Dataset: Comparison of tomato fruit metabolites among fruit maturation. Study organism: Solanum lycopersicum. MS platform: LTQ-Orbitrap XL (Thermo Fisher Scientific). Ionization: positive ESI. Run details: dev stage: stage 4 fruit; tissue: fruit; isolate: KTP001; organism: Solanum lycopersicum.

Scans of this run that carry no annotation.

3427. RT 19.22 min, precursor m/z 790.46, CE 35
strong (>30%): 772.31

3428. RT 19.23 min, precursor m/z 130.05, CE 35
strong (>30%): 129.84
medium (5-30%): 83.76
weak (<5%): 101.85

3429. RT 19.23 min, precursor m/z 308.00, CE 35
strong (>30%): 307.90 279.88 243.95 265.79
medium (5-30%): 201.84 290.08 178.89 245.02 207.93
weak (<5%): 209.07 174.90

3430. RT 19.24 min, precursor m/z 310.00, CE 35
strong (>30%): 309.89 281.94 267.82 245.91
medium (5-30%): 243.91 291.98 203.86
weak (<5%): 202.00 246.91 113.94

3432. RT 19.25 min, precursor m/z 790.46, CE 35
strong (>30%): 772.30

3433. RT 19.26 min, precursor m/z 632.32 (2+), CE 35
strong (>30%): 790.16 610.30
medium (5-30%): 772.34 294.95 456.94 324.86 790.87
weak (<5%): 548.82 460.90 470.17

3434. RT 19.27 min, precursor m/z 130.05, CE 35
strong (>30%): 129.81
medium (5-30%): 83.81

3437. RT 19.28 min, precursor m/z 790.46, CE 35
strong (>30%): 772.30

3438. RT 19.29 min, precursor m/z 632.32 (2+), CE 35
strong (>30%): 790.14
medium (5-30%): 610.45 772.42 295.09 614.16 324.76 456.76 609.84
weak (<5%): 456.13 754.32 502.93 294.47 395.30 470.02

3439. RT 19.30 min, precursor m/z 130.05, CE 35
strong (>30%): 129.83
medium (5-30%): 83.79
weak (<5%): 111.89

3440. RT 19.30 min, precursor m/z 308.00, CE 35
strong (>30%): 307.95 279.89 265.92 243.93
medium (5-30%): 201.92 290.08 244.98
weak (<5%): 178.82 207.92 174.82 209.01

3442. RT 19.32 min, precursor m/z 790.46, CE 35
strong (>30%): 772.30
weak (<5%): 754.39

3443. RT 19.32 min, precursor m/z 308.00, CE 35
strong (>30%): 307.91 279.88 243.93 265.81
medium (5-30%): 201.82 178.97 290.01 245.00
weak (<5%): 291.04 208.89 208.01

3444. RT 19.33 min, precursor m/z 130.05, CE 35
strong (>30%): 129.82
medium (5-30%): 83.81
weak (<5%): 111.95 101.88

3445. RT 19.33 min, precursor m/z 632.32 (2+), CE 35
strong (>30%): 790.04
medium (5-30%): 610.36 294.83 456.48 772.33 592.26
weak (<5%): 754.56 325.02 596.93 585.65 614.10 197.22 791.18

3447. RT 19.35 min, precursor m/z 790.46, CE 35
strong (>30%): 772.35

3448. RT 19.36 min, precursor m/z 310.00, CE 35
strong (>30%): 309.89 281.91 267.87
medium (5-30%): 245.95 243.97 291.99 203.87
weak (<5%): 246.98 245.32 209.01

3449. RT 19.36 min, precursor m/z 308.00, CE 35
strong (>30%): 307.89 279.91 243.95 265.84
medium (5-30%): 201.86 178.95 290.04 245.04
weak (<5%): 207.84 208.96 174.70 266.98 280.97 290.87

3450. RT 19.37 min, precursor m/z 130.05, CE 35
strong (>30%): 129.83
medium (5-30%): 83.80
weak (<5%): 111.89

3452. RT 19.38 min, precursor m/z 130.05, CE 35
strong (>30%): 129.87
medium (5-30%): 83.76
weak (<5%): 111.90

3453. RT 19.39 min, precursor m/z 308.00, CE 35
strong (>30%): 307.97 279.87 243.96 265.87
medium (5-30%): 201.87 178.86 290.05 245.04 209.03
weak (<5%): 207.95 280.91

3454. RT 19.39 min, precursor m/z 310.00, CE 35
strong (>30%): 309.92 281.95 267.83
medium (5-30%): 246.00 243.94 203.92 292.18 245.36
weak (<5%): 246.87 113.90 201.88

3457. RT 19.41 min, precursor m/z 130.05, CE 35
strong (>30%): 129.86
medium (5-30%): 83.76
weak (<5%): 111.93

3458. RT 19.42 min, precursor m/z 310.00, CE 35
strong (>30%): 309.97 281.92 267.82 245.90
medium (5-30%): 243.92 292.03 203.87 246.98
weak (<5%): 201.87 208.89 207.94 113.82

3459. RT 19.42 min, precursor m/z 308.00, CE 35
strong (>30%): 307.94 279.91 243.93 265.89
medium (5-30%): 201.90 178.84 245.06 290.15 208.15
weak (<5%): 281.02 289.54 209.18 262.63 290.90 174.93

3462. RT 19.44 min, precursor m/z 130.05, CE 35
strong (>30%): 129.86
medium (5-30%): 83.81
weak (<5%): 111.93

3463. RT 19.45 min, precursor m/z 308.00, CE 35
strong (>30%): 307.94 279.87 243.93 265.86
medium (5-30%): 201.86 289.97 178.87 244.94
weak (<5%): 208.10 290.89 208.95

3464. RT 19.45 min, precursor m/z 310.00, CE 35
strong (>30%): 281.95 309.87 267.87 246.01
medium (5-30%): 243.90 292.12 203.90
weak (<5%): 246.99 113.93 201.90

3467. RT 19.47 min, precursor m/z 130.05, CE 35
strong (>30%): 129.81
medium (5-30%): 83.80
weak (<5%): 111.98

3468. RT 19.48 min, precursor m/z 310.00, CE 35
strong (>30%): 309.93 281.91 267.92
medium (5-30%): 245.85 243.93 203.97 292.09 201.75 246.98
weak (<5%): 113.87 291.48

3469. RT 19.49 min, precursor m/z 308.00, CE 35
strong (>30%): 307.89 279.87 243.91 265.82
medium (5-30%): 201.81 178.82 290.03 244.99
weak (<5%): 207.99

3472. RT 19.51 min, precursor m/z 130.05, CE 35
strong (>30%): 129.84
medium (5-30%): 83.81
weak (<5%): 101.94 111.98

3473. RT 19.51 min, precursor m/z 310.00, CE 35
strong (>30%): 309.90 281.92 267.83
medium (5-30%): 246.08 244.02 203.89 292.00 245.38
weak (<5%): 246.94 201.90 113.96

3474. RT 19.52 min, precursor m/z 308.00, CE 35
strong (>30%): 307.92 279.89 243.92 265.82
medium (5-30%): 201.92 178.93 290.05 245.05
weak (<5%): 209.05 208.04 174.79

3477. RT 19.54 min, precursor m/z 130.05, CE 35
strong (>30%): 129.83
medium (5-30%): 83.82
weak (<5%): 101.94

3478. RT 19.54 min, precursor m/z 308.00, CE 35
strong (>30%): 307.91 279.92 243.91 265.83
medium (5-30%): 201.86 178.96 245.04
weak (<5%): 290.09 174.89 208.01 208.88

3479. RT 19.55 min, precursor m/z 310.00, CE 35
strong (>30%): 309.91 281.92 267.87
medium (5-30%): 245.90 243.97 292.08 203.84
weak (<5%): 201.88 247.00 114.04

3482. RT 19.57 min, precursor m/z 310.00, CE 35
strong (>30%): 309.86 281.86 267.80
medium (5-30%): 245.92 243.94 203.96 201.77
weak (<5%): 247.13 292.15 114.00 291.47 208.00

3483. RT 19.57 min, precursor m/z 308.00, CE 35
strong (>30%): 307.86 279.88 243.93 265.90
medium (5-30%): 201.93 290.00 244.88 178.90
weak (<5%): 208.95 208.01 290.94 281.02

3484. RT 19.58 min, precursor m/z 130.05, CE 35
strong (>30%): 129.86
medium (5-30%): 83.78
weak (<5%): 101.93 111.87

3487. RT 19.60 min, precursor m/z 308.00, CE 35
strong (>30%): 307.90 279.87 243.90 265.79
medium (5-30%): 201.81 244.98 290.00 178.88
weak (<5%): 208.92 290.85 174.86

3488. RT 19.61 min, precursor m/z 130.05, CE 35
strong (>30%): 129.85
medium (5-30%): 83.87

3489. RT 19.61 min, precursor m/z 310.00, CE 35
strong (>30%): 309.85 281.85 267.88
medium (5-30%): 245.95 243.93 292.03 203.90
weak (<5%): 245.25 247.06 201.95

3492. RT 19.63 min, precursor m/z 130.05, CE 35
strong (>30%): 129.87
medium (5-30%): 83.80
weak (<5%): 111.93

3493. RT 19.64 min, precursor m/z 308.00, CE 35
strong (>30%): 307.93 279.90 243.94 265.91
medium (5-30%): 201.82 290.07 244.94 178.85 209.03
weak (<5%): 174.88 208.03

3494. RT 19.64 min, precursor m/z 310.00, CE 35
strong (>30%): 309.93 281.90 267.86
medium (5-30%): 246.02 243.97 203.87 291.94
weak (<5%): 247.06 201.86 245.16 113.96 239.82

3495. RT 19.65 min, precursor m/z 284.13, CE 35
strong (>30%): 146.90
medium (5-30%): 284.00

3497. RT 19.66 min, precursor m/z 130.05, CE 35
strong (>30%): 129.82
medium (5-30%): 83.79
weak (<5%): 111.97

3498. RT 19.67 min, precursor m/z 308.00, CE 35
strong (>30%): 307.95 279.90 243.90 265.92
medium (5-30%): 201.83 245.04 289.91 178.88 207.98 208.99
weak (<5%): 291.00

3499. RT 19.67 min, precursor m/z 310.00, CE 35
strong (>30%): 309.91 281.92 267.88 245.94
medium (5-30%): 243.93 291.99 203.88
weak (<5%): 246.97 207.92 244.99 113.89 201.92

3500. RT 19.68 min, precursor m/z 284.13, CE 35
strong (>30%): 146.85
medium (5-30%): 283.94

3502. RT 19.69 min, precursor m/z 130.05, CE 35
strong (>30%): 129.86
medium (5-30%): 83.80

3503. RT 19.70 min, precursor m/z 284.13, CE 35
strong (>30%): 146.88
medium (5-30%): 283.92

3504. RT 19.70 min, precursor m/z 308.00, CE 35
strong (>30%): 307.93 279.89 243.93 265.94
medium (5-30%): 201.99 245.00 290.10 179.01
weak (<5%): 209.00 174.86

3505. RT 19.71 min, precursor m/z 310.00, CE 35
strong (>30%): 309.98 281.90 267.81
medium (5-30%): 245.94 243.92 203.81 291.95
weak (<5%): 113.85 246.97 201.80 208.98

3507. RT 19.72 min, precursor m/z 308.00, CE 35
strong (>30%): 307.89 279.86 243.96 265.78
medium (5-30%): 201.81 245.09 290.17 178.95
weak (<5%): 207.93 209.01

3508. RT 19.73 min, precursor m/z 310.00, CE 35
strong (>30%): 310.03 281.92 245.97 267.97
medium (5-30%): 243.94 203.85 292.01
weak (<5%): 246.94 201.92 113.90 207.95

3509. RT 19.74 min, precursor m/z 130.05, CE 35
strong (>30%): 129.84
medium (5-30%): 83.77
weak (<5%): 111.89

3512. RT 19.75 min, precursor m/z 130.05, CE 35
strong (>30%): 129.83
medium (5-30%): 83.80
weak (<5%): 111.88 101.89

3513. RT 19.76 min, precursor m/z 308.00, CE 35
strong (>30%): 307.94 279.90 243.91 265.82
medium (5-30%): 201.81 244.91 290.06
weak (<5%): 178.93 290.90 208.97 174.97 208.07 280.87 262.03
